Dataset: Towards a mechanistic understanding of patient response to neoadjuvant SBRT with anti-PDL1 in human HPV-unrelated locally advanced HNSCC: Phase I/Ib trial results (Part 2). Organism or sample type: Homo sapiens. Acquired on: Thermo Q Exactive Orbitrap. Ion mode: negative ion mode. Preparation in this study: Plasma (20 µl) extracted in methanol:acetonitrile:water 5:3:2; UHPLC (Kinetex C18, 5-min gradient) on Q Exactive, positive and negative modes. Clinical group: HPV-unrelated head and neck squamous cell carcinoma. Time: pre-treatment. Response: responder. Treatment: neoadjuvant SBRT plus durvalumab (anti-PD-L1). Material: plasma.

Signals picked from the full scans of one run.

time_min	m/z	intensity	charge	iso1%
0.65	296.890	1.0e6	-	-
0.65	148.903	1.0e6	-	-
0.65	128.034	1.0e6	-	-
0.65	242.918	8.6e5	-	-
0.65	230.900	8.4e5	-	-
0.65	170.943	8.4e5	-	-
0.65	324.922	8.4e5	-	-
0.65	203.020	7.5e5	-	-
0.65	184.959	7.5e5	-	-
0.65	298.887	6.7e5	-	-
0.65	312.903	6.6e5	-	-
0.65	244.915	5.4e5	-	-
0.65	326.919	5.3e5	-	-
0.65	392.909	4.9e5	-	-
0.65	378.893	4.8e5	-	-
0.65	235.020	4.8e5	-	-
0.65	162.919	3.8e5	-	-
0.65	370.861	3.8e5	-	-
0.65	394.906	3.3e5	-	-
0.65	116.034	3.2e5	-	-
0.65	172.940	2.8e5	-	-
0.65	176.009	2.6e5	-	-
0.65	186.956	2.6e5	-	-
0.65	145.998	2.5e5	-	-
0.66	215.032	2.3e7	1	6
0.66	145.061	4.6e6	1	5
0.66	87.007	4.6e6	1	3
0.66	171.027	2.5e6	1	4
0.66	260.980	2.3e6	-	-
0.66	258.982	2.1e6	-	-
0.66	252.947	1.2e6	-	-
0.66	334.950	1.1e6	-	-
0.66	124.006	9.8e5	-	-
0.66	320.935	9.3e5	-	-
0.66	348.966	7.6e5	-	-
0.66	118.050	6.9e5	-	-
0.66	213.049	6.7e5	-	-
0.66	213.017	6.4e5	-	-
0.66	306.919	6.3e5	-	-
0.66	177.040	5.9e5	-	-
0.66	160.998	5.8e5	-	-
0.66	416.954	5.5e5	-	-
0.66	402.938	5.4e5	-	-
0.66	104.034	5.3e5	-	-
0.66	74.023	5.2e5	-	-
0.66	295.005	4.7e5	-	-
0.66	156.027	4.7e5	-	-
0.66	280.978	4.6e5	-	-
0.66	388.922	4.2e5	-	-
0.66	430.969	3.9e5	-	-
0.66	198.975	3.7e5	-	-
0.66	254.944	3.5e5	-	-
0.66	484.941	3.4e5	-	-
0.66	470.925	3.3e5	-	-
0.66	322.932	3.3e5	-	-
0.66	186.038	3.2e5	-	-
0.66	240.928	3.1e5	-	-
0.66	336.947	3.1e5	-	-
0.66	307.002	2.9e5	-	-
0.66	321.018	2.6e5	-	-
0.66	498.957	2.5e5	-	-
0.66	164.956	2.5e5	-	-
0.66	362.982	2.5e5	-	-
0.66	131.081	2.4e5	-	-
0.66	348.977	2.4e5	-	-
0.66	253.030	2.3e5	-	-
0.66	175.024	2.1e5	-	-
0.67	179.055	1.8e7	1	6
0.67	167.020	1.8e7	1	5
0.67	141.016	1.6e7	1	4
0.67	103.039	1.2e7	1	5
0.67	225.061	7.2e6	1	8
0.67	101.023	4.3e6	1	4
0.67	161.044	3.1e6	1	6
0.67	119.034	3.0e6	1	4
0.67	71.012	2.6e6	-	-
0.67	113.023	2.6e6	-	-
0.67	143.034	2.3e6	-	-
0.67	209.004	2.1e6	1	5
0.67	291.007	2.0e6	1	7
0.67	194.988	2.0e6	-	-
0.67	223.019	1.3e6	1	8
0.67	373.010	1.3e6	-	-
0.67	239.077	1.2e6	-	-
0.67	88.039	1.1e6	-	-
0.67	305.023	9.7e5	1	7
0.67	283.103	8.6e5	-	-
0.67	185.042	7.8e5	-	-
0.67	131.034	7.5e5	-	-
0.67	359.120	6.7e5	-	-
0.67	154.061	5.3e5	-	-
0.67	149.044	5.0e5	-	-
0.67	455.014	4.8e5	-	-
0.67	235.008	4.7e5	-	-
0.67	387.026	4.1e5	-	-
0.67	293.049	3.9e5	-	-
0.67	307.065	3.5e5	-	-
0.67	321.080	2.9e5	-	-
0.67	170.042	2.6e5	-	-
0.67	537.017	2.3e5	-	-
0.67	590.988	2.6e5	-	-
0.68	114.055	1.5e6	-	-
0.68	182.043	5.1e5	-	-
0.68	196.058	2.0e5	-	-
0.68	199.037	2.5e5	-	-
0.69	126.904	3.3e8	-	-
0.69	203.092	4.1e7	1	10
0.69	440.860	3.2e7	1	11
0.69	568.772	3.1e7	1	10
0.69	680.750	1.7e7	1	14
0.69	526.762	8.1e6	1	8
0.69	398.849	7.9e6	1	9
0.69	130.086	7.0e6	1	7
0.69	694.766	7.0e6	1	16
0.69	129.054	6.3e6	1	5
0.69	116.070	5.6e6	1	5
0.69	312.948	4.3e6	1	10
0.69	276.799	3.3e6	-	-
0.69	458.871	3.3e6	1	8
0.69	271.080	2.9e6	1	10
0.69	230.012	2.7e6	-	-
0.69	180.066	2.5e6	1	7
0.69	586.783	2.5e6	1	11
0.69	198.074	2.3e6	1	7
0.69	115.039	2.1e6	-	-
0.69	702.732	1.8e6	1	13
0.69	184.058	1.8e6	1	4
0.69	83.049	1.8e6	-	-
0.69	792.826	1.7e6	1	17
0.69	612.762	1.6e6	-	-
0.69	117.054	1.6e6	-	-
0.69	209.066	1.2e6	-	-
0.69	285.095	1.2e6	1	12
0.69	194.891	1.0e6	-	-
0.69	670.721	9.0e5	-	-
0.69	326.088	8.4e5	-	-
0.69	716.748	8.3e5	1	19
0.69	212.002	7.3e5	-	-
0.69	178.050	6.9e5	-	-
0.69	634.744	6.6e5	-	-
0.69	223.082	6.5e5	-	-
0.69	212.090	6.1e5	-	-
0.69	172.990	5.6e5	-	-
0.69	197.042	5.0e5	-	-
0.69	164.038	4.7e5	-	-
0.69	151.039	4.6e5	-	-
0.69	339.067	4.6e5	-	-
0.69	383.156	4.5e5	-	-
0.69	243.062	4.4e5	-	-
0.69	148.042	4.2e5	-	-
0.69	197.031	4.1e5	-	-
0.69	486.866	4.1e5	-	-
0.69	462.841	4.0e5	-	-
0.69	208.907	3.9e5	-	-
0.69	112.050	3.8e5	-	-
0.69	776.769	3.7e5	-	-
0.69	798.751	3.7e5	-	-
0.69	296.135	3.7e5	-	-
0.69	298.807	3.5e5	-	-
0.69	131.070	3.4e5	-	-
0.69	260.023	3.3e5	-	-
0.69	481.887	3.2e5	-	-
0.69	248.054	3.2e5	-	-
0.69	255.087	3.1e5	-	-
0.69	165.031	3.0e5	-	-
0.69	866.738	2.9e5	-	-
0.69	672.719	2.9e5	-	-
0.69	590.754	2.8e5	-	-
0.69	353.083	2.7e5	-	-
0.69	135.030	2.6e5	-	-
0.69	190.965	2.5e5	-	-
0.69	636.760	2.5e5	-	-
0.69	224.061	2.4e5	-	-
0.69	81.033	2.4e5	-	-
0.69	310.151	2.3e5	-	-
0.69	400.865	2.2e5	-	-
0.69	187.097	2.1e5	-	-
0.69	144.011	2.1e5	-	-
0.69	173.081	2.0e5	-	-
0.69	472.886	1.8e6	1	11
0.69	748.738	1.6e6	1	17
0.69	164.071	1.4e6	1	11
0.69	770.720	1.4e6	1	18
0.69	784.735	8.7e5	1	14
0.69	762.753	8.2e5	1	16
0.69	312.823	5.4e5	-	-
0.69	121.028	5.1e5	-	-
0.69	838.707	5.1e5	1	19
0.69	852.723	4.3e5	1	15
0.69	100.932	3.5e5	-	-
0.69	816.726	3.2e5	-	-
0.69	266.062	2.3e5	-	-
0.69	232.059	2.3e5	-	-
0.69	934.725	2.2e5	-	-
0.71	112.984	2.1e7	1	2
0.71	262.976	3.2e6	1	6
0.71	276.992	2.9e6	1	6
0.71	344.979	2.6e6	1	8
0.71	358.995	2.0e6	1	10
0.71	412.967	1.4e6	1	7
